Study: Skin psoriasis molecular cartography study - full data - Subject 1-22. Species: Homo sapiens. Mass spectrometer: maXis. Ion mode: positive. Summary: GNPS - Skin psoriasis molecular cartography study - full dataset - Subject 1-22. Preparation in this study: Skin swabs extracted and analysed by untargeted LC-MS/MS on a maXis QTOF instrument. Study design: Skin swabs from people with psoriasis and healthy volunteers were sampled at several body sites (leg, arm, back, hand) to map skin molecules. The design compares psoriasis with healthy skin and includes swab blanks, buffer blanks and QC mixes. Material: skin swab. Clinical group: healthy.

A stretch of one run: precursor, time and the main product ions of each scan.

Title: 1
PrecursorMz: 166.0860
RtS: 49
#MZ	norm. int.
166.0865	100
162.0063	6
143.9967	9
131.0419	8
120.0792	45
119.9347	7
107.0443	5
$$$$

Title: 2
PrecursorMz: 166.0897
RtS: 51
#MZ	norm. int.
166.0871	100
162.0093	11
149.1001	9
121.0827	10
120.0804	97
$$$$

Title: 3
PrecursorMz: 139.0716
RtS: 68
#MZ	norm. int.
139.0712	100
116.6214	4
114.9741	16
$$$$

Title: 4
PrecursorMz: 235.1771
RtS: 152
#MZ	norm. int.
235.1779	100
194.0553	8
191.9460	9
128.9964	11
125.0344	10
99.9878	10
86.0952	12
$$$$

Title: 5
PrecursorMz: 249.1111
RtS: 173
#MZ	norm. int.
249.1075	100
226.9573	18
216.0853	17
206.0951	17
198.7798	5
192.0376	20
171.0741	3
170.0708	10
143.1011	16
128.9831	16
95.0854	14
$$$$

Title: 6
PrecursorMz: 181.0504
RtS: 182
#MZ	norm. int.
181.0466	100
177.9834	11
163.1323	15
141.9528	16
136.0809	11
85.0264	14
$$$$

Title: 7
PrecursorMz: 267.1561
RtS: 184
#MZ	norm. int.
267.1595	100
264.9699	1
262.0595	2
256.9108	1
249.1085	12
249.0607	3
238.0710	3
229.1317	2
223.0646	3
204.0845	7
193.0807	2
167.0712	4
162.0857	2
$$$$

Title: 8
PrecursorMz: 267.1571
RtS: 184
#MZ	norm. int.
267.1561	100
250.1185	2
249.1140	12
247.2523	3
231.0987	4
209.1109	2
204.0845	3
160.0524	3
134.0087	3
115.0744	5
95.0858	4
$$$$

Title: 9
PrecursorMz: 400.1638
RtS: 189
#MZ	norm. int.
400.1687	100
396.9478	4
381.0941	5
359.0526	5
353.2043	9
352.1964	28
343.2245	7
337.0103	4
254.8402	3
248.1062	4
222.1134	6
221.1063	33
110.9805	7
101.0286	7
$$$$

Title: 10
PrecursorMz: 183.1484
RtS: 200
#MZ	norm. int.
183.1510	100
178.9817	4
165.0853	4
159.9674	14
156.1368	63
141.9557	10
141.9333	4
97.9710	7
$$$$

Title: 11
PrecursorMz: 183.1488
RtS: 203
#MZ	norm. int.
183.1508	97
156.1392	100
99.0813	14
97.9662	14
85.0629	10
$$$$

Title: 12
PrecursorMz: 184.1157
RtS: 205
#MZ	norm. int.
184.1138	100
180.0145	20
165.0853	16
163.1175	25
161.0984	59
161.0610	23
159.9757	25
156.1382	79
143.0779	9
141.0798	18
139.0729	16
97.0422	21
$$$$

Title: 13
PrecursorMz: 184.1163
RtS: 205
#MZ	norm. int.
184.1124	100
181.1190	14
179.1091	14
165.1355	17
161.0979	44
157.1459	17
156.1358	11
116.9697	13
97.9671	10
95.0129	8
$$$$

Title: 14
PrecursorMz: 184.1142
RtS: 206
#MZ	norm. int.
184.1149	100
181.1235	10
179.9882	8
179.9555	3
179.1024	7
167.1083	7
162.1003	5
161.1013	51
159.9582	8
156.1433	15
131.9729	6
119.0856	6
115.0507	8
114.9649	2
$$$$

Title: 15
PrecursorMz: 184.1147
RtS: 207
#MZ	norm. int.
184.1134	100
180.1114	9
179.1119	14
163.1160	13
162.1039	12
161.0987	59
157.1422	7
156.1324	10
143.0842	9
137.1299	10
137.0526	6
131.9718	8
123.0844	10
97.0486	7
$$$$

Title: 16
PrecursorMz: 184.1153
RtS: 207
#MZ	norm. int.
184.1138	86
179.1115	14
170.0533	14
163.1185	9
161.9640	11
161.1004	100
159.9696	29
157.1487	19
156.1387	25
125.0682	10
81.0664	20
$$$$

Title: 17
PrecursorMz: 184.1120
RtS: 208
#MZ	norm. int.
184.1154	100
180.1134	13
170.0516	20
163.1174	12
162.1033	22
161.0984	39
159.9655	14
157.1391	19
156.1343	11
143.0887	25
131.9763	12
109.0613	17
99.0503	19
$$$$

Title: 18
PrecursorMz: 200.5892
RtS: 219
#MZ	norm. int.
198.0383	100
196.0711	86
178.0617	42
177.9530	58
171.0224	56
150.9772	28
131.9944	58
131.1647	21
113.1075	67
$$$$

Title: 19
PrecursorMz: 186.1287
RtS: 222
#MZ	norm. int.
186.1314	45
183.1184	7
182.1591	3
181.1209	22
181.0064	3
164.1155	7
163.1767	5
163.1148	100
140.1067	5
128.0965	7
127.0868	4
117.0756	6
93.0348	7
79.0214	5
$$$$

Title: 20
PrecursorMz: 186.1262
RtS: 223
#MZ	norm. int.
186.1279	67
181.1227	18
180.0137	3
163.1126	100
158.1361	8
145.1115	15
135.0818	8
127.0931	7
107.0533	6
102.0387	5
99.0639	14
$$$$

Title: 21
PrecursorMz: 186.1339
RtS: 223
#MZ	norm. int.
186.1307	76
182.1258	15
181.1270	17
164.1133	13
164.0663	2
163.1181	100
162.1132	8
161.9687	6
145.1078	11
141.1073	8
127.0941	13
$$$$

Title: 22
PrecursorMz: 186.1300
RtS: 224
#MZ	norm. int.
186.1315	77
182.1241	13
181.1265	37
180.0199	11
164.1186	21
163.8409	6
163.1152	100
127.0914	16
97.0437	12
$$$$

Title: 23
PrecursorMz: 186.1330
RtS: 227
#MZ	norm. int.
181.1237	22
181.0148	12
180.0201	12
164.1178	19
163.1149	100
145.0003	16
127.0987	11
126.0848	14
99.0625	13
$$$$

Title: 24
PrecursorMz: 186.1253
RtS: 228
#MZ	norm. int.
183.1318	7
181.1271	72
167.1070	20
164.1148	21
163.9673	7
163.1184	100
161.0997	11
145.1041	32
127.0901	17
97.0460	23
$$$$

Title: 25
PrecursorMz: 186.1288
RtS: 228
#MZ	norm. int.
186.1299	84
181.9565	9
181.1263	43
181.0360	7
164.1177	8
163.1132	100
153.9516	6
145.1028	23
127.9781	10
127.0963	14
119.9748	8
97.0979	3
95.0156	3
$$$$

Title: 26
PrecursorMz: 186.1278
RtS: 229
#MZ	norm. int.
186.1293	100
182.1275	13
181.1257	51
180.0204	6
167.1095	10
164.1181	16
163.9464	7
163.1143	93
145.1030	31
139.0771	8
113.0640	9
95.0194	9
$$$$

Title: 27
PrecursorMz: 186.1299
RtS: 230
#MZ	norm. int.
186.1286	100
182.1363	6
181.1262	28
169.0915	6
165.1232	6
164.1156	7
163.1142	98
159.0054	6
145.1048	12
99.0616	9
93.0362	4
$$$$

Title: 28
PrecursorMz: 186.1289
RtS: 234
#MZ	norm. int.
186.1285	35
182.1319	5
181.9491	5
181.1240	21
178.9902	5
164.1203	6
163.1142	100
162.8676	4
146.1057	4
145.1020	4
127.0935	16
126.0247	4
90.0408	6
75.0267	5
$$$$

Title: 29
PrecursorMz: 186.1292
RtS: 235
#MZ	norm. int.
186.1300	57
182.1273	16
181.9496	3
181.1235	34
177.0123	5
171.0584	6
164.1158	4
163.1148	100
146.1058	5
145.1006	9
135.0865	5
127.9691	4
127.0913	7
$$$$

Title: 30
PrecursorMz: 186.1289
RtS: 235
#MZ	norm. int.
186.1288	76
182.0186	6
181.9461	5
181.1234	34
180.0218	6
164.1112	11
163.1141	100
162.8328	5
145.0985	8
125.0877	6
111.0790	5
99.0601	4
93.0408	7
79.0175	5
$$$$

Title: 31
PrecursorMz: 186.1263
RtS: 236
#MZ	norm. int.
186.1296	100
181.9493	6
181.1245	30
169.1215	6
164.9837	2
164.1089	6
163.1139	88
145.1020	7
143.0883	6
127.0909	19
$$$$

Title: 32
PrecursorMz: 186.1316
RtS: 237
#MZ	norm. int.
186.1316	33
182.1314	5
181.1257	67
180.1124	7
175.9705	7
169.1971	5
164.1097	8
163.1141	100
145.1090	5
141.0972	5
129.0914	6
97.0434	6
89.0378	7
75.0269	8
$$$$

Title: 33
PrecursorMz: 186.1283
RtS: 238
#MZ	norm. int.
186.1307	47
181.1242	33
169.0335	4
164.1178	10
163.1130	100
150.0696	4
148.0835	5
145.1040	11
120.9838	4
107.0527	5
99.0589	4
93.0361	6
84.9616	4
81.0679	4
$$$$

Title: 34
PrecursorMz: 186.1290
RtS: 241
#MZ	norm. int.
186.1310	100
182.1227	10
181.1242	44
165.1225	5
164.1222	6
163.1136	90
145.1044	11
127.0896	8
117.0732	6
95.0194	8
89.0386	4
79.0198	6
$$$$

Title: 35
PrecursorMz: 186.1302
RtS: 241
#MZ	norm. int.
186.1315	66
181.1257	72
167.0725	5
164.1183	16
163.1153	100
161.0976	6
146.1067	6
145.1030	8
143.9945	6
143.0876	9
135.0818	7
128.0923	5
127.0953	11
107.0524	6
$$$$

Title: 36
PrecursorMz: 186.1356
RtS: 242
#MZ	norm. int.
183.1372	7
182.1303	7
181.9469	4
181.1266	49
170.0842	7
165.1090	5
164.1177	17
163.1151	100
145.1031	19
79.0179	5
$$$$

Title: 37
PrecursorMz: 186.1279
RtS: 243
#MZ	norm. int.
186.1305	63
181.9435	4
181.1250	34
164.1133	13
163.1150	100
146.1079	6
145.1077	11
143.0851	3
127.0961	12
121.0759	6
115.0576	5
114.9658	6
93.0332	4
75.0199	7
$$$$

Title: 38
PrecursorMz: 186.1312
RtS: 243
#MZ	norm. int.
186.1311	100
183.1319	5
181.1248	61
164.1159	24
163.1141	95
159.0089	5
145.1027	8
127.0921	15
107.0863	4
107.0518	8
100.0589	4
99.0688	4
95.0152	3
79.0203	6
$$$$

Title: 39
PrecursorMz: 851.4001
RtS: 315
#MZ	norm. int.
808.9988	3
808.0566	3
808.0033	13
675.9783	7
619.2396	2
592.9717	2
550.1669	3
439.2063	6
438.1956	27
437.1924	100
432.2625	3
401.1956	4
227.9186	4
186.0309	3
$$$$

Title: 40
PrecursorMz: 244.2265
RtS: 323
#MZ	norm. int.
244.2293	100
227.2025	23
226.2211	8
225.1850	14
114.0908	8
$$$$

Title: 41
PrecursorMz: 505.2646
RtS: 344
#MZ	norm. int.
503.2639	27
486.2475	22
412.2271	27
411.2141	27
393.2042	26
355.1996	37
337.1761	30
319.1707	100
301.1636	23
291.1751	38
279.1725	38
278.1624	25
115.0433	23
109.1048	21
$$$$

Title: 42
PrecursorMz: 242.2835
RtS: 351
#MZ	norm. int.
242.2809	100
225.1503	11
135.0533	8
97.0639	6
$$$$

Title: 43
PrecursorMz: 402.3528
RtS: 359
#MZ	norm. int.
402.3562	100
379.0591	2
356.3103	3
340.0786	3
296.2990	4
292.9969	6
288.9955	4
284.2642	20
283.2607	82
245.1132	4
229.1550	3
167.1074	3
157.0235	5
151.0964	3
$$$$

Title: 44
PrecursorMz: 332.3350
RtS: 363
#MZ	norm. int.
332.3358	100
330.3301	3
280.9820	7
271.2303	10
238.9190	5
212.2368	19
195.1781	10
169.0870	11
119.0872	8
95.0167	12
91.0568	12
$$$$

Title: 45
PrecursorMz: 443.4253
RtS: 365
#MZ	norm. int.
443.4206	55
441.2436	4
397.2672	4
385.2378	4
363.3055	4
326.3390	4
325.3271	20
324.3236	100
323.2816	4
305.0377	3
195.1239	6
183.1156	4
151.1111	5
120.1005	8
$$$$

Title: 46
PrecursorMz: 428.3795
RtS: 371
#MZ	norm. int.
409.2589	4
311.2909	8
310.2816	25
309.2795	100
277.1775	6
228.1143	4
211.0638	4
169.1014	4
145.0139	4
139.0836	4
137.0954	4
121.1001	4
86.0320	5
81.0648	4
$$$$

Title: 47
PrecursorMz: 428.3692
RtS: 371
#MZ	norm. int.
428.3731	100
419.8545	3
326.3048	2
311.2836	2
310.2821	12
309.2799	57
301.1345	2
200.0361	3
173.0945	2
155.0933	3
145.1029	2
143.0745	4
135.1122	2
111.1172	3
$$$$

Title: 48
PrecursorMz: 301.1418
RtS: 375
#MZ	norm. int.
301.1442	100
281.2057	16
262.9071	6
246.0824	9
212.0301	14
165.1574	10
81.0655	10
$$$$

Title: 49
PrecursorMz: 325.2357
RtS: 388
#MZ	norm. int.
323.2522	44
323.1892	41
318.8967	58
303.1739	44
301.0687	58
285.2827	62
213.1959	86
183.0960	69
171.0099	81
117.0914	72
95.0884	100
$$$$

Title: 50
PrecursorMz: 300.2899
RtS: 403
#MZ	norm. int.
300.2932	100
284.2742	21
283.2609	27
282.2721	19
281.2471	26
263.2330	44
257.2520	18
247.2414	13
245.2223	14
189.1681	17
179.1355	16
167.0091	22
130.9726	12
95.0827	15
$$$$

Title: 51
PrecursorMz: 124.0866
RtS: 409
#MZ	norm. int.
124.5420	4
124.0868	100
124.0368	19
123.0872	19
$$$$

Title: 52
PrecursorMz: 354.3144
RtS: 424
#MZ	norm. int.
354.3186	56
331.2999	100
314.2885	11
313.2911	14
295.2858	10
190.1656	10
179.1028	10
177.1299	10
167.1121	11
147.0883	8
113.0767	9
99.0605	8
97.1010	11
77.0013	12
$$$$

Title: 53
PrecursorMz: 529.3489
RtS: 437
#MZ	norm. int.
529.3456	100
527.3914	14
495.3369	14
455.3073	23
449.3743	24
398.2645	18
397.2783	71
333.2021	16
227.1613	17
219.0900	18
217.1186	17
187.1527	18
172.1188	16
110.0376	18
$$$$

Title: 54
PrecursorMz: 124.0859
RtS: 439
#MZ	norm. int.
124.0875	100
115.9636	2
$$$$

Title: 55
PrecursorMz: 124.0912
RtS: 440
#MZ	norm. int.
124.2663	2
124.1470	3
124.0870	100
124.0335	18
$$$$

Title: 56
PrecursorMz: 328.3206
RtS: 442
#MZ	norm. int.
328.3241	100
312.2997	8
311.3150	5
311.2818	6
271.1643	10
270.1065	18
255.2254	9
239.2305	10
228.1677	11
225.2155	14
208.2079	13
205.0359	12
137.1294	15
$$$$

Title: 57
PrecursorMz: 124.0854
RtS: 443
#MZ	norm. int.
124.3407	1
124.0871	100
124.0370	12
123.0878	15
$$$$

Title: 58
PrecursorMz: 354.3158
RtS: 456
#MZ	norm. int.
354.3182	74
349.3102	7
332.3017	20
331.3037	100
314.2916	6
313.2967	11
295.1495	4
231.2066	5
151.0874	5
132.0855	6
117.0755	5
112.1218	4
100.0665	6
99.0604	6
$$$$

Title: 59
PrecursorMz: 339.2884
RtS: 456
#MZ	norm. int.
339.2859	100
337.2585	7
337.2095	7
317.1754	5
304.3125	4
296.1667	7
277.1734	7
269.1378	6
165.1683	4
137.0594	10
$$$$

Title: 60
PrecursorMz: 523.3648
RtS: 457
#MZ	norm. int.
523.3574	100
449.3033	10
365.1452	12
352.1477	10
334.0446	15
313.2749	25
312.2893	11
211.0883	11
193.0821	10
189.1206	13
169.0989	9
155.1031	13
123.1165	11
109.1032	14
$$$$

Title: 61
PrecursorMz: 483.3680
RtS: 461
#MZ	norm. int.
483.3676	100
481.3655	58
480.2647	5
392.1034	3
266.2559	4
239.2303	4
228.1267	3
189.1105	19
176.0775	5
171.0987	4
167.1126	4
141.0845	3
125.0957	9
83.0901	7
$$$$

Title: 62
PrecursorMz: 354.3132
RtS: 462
#MZ	norm. int.
354.3172	88
349.3139	9
333.2974	8
332.3105	18
331.3014	100
313.2906	17
276.2404	6
169.0357	5
168.1915	6
117.0728	8
115.0592	6
111.1159	15
99.0619	12
95.0166	8
$$$$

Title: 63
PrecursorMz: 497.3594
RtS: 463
#MZ	norm. int.
497.3628	100
495.3725	47
465.3364	17
440.3385	7
439.2975	7
438.3101	7
423.2881	10
411.2813	7
411.1743	7
409.3055	7
382.2922	8
381.2760	44
316.1288	7
165.1214	11
$$$$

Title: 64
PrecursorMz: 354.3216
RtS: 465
#MZ	norm. int.
354.3210	69
350.3167	6
349.3100	11
339.2824	5
332.3081	24
331.3004	100
313.2911	23
147.0766	5
131.0935	6
118.0767	5
117.0704	7
85.1033	10
77.0054	11
75.0254	5
$$$$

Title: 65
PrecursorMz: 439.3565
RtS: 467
#MZ	norm. int.
439.3526	100
437.3125	17
393.3480	17
315.2301	12
309.2344	13
269.2223	14
245.2432	12
193.2031	12
191.1082	11
187.1497	12
175.1478	18
137.1322	21
123.1139	13
95.0853	16
$$$$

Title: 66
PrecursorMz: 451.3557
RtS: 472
#MZ	norm. int.
401.3434	46
392.3358	78
314.2329	39
254.2023	39
247.1683	39
241.1949	89
215.1818	75
205.1969	68
203.1785	98
201.1536	76
187.1492	100
161.1316	59
147.0527	39
124.0904	56
$$$$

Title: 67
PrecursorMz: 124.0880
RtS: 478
#MZ	norm. int.
124.0875	100
107.0601	2
$$$$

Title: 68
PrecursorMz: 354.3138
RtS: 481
#MZ	norm. int.
332.3034	20
331.3028	100
331.2590	8
314.3043	10
313.2970	19
247.2068	9
145.0997	10
131.0867	13
118.0724	8
117.0730	7
109.1045	8
101.0388	9
99.0574	9
95.0166	9
$$$$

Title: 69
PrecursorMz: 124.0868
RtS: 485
#MZ	norm. int.
124.0874	100
124.0376	13
123.8870	2
123.0931	9
$$$$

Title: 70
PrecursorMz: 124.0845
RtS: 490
#MZ	norm. int.
124.0868	100
124.0366	6
123.9655	2
123.0925	12
$$$$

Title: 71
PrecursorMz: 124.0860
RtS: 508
#MZ	norm. int.
124.0874	100
124.0363	11
123.0837	3
$$$$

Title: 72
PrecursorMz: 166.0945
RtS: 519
#MZ	norm. int.
166.0970	100
149.0531	3
125.0820	6
124.0868	19
$$$$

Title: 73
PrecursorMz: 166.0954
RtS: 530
#MZ	norm. int.
166.0972	100
149.0700	3
125.0851	3
124.0854	34
101.8951	3
$$$$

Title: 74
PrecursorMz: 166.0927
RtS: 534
#MZ	norm. int.
166.0960	100
148.0788	4
125.0924	5
124.0869	22
123.0902	4
120.0727	3
$$$$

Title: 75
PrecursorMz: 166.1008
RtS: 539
#MZ	norm. int.
166.0976	100
151.0097	3
150.0733	2
125.0900	6
124.0884	19
123.0764	3
$$$$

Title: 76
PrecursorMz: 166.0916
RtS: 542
#MZ	norm. int.
148.0826	22
125.0756	15
124.0853	100
$$$$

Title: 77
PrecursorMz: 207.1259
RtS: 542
#MZ	norm. int.
207.1241	100
166.0999	34
165.1151	34
148.0823	23
125.0900	9
125.0677	7
$$$$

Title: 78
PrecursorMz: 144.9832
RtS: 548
#MZ	norm. int.
144.9816	100
121.9657	90
104.0438	37
103.9532	7
$$$$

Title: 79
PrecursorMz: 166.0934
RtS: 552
#MZ	norm. int.
166.0974	100
131.8717	1
125.0877	5
124.0852	15
$$$$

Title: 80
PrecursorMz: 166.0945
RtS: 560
#MZ	norm. int.
166.0978	100
151.0160	3
126.0792	3
125.0714	7
124.1227	2
124.0843	16
95.0487	3
$$$$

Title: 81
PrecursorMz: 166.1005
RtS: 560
#MZ	norm. int.
166.0980	100
149.0862	2
148.0866	4
125.0903	9
124.0855	17
124.0531	1
123.0936	3
$$$$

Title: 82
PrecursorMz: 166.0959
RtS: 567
#MZ	norm. int.
166.0978	100
151.0147	2
148.0823	3
126.0747	2
125.0867	3
124.0868	20
$$$$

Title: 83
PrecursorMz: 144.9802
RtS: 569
#MZ	norm. int.
131.9624	26
121.9672	100
104.0466	44
92.8616	14
$$$$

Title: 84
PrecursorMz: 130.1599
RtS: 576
#MZ	norm. int.
130.1605	100
85.0407	11
$$$$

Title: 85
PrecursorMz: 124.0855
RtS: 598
#MZ	norm. int.
124.1206	1
124.0865	100
124.0368	5
123.0911	10
$$$$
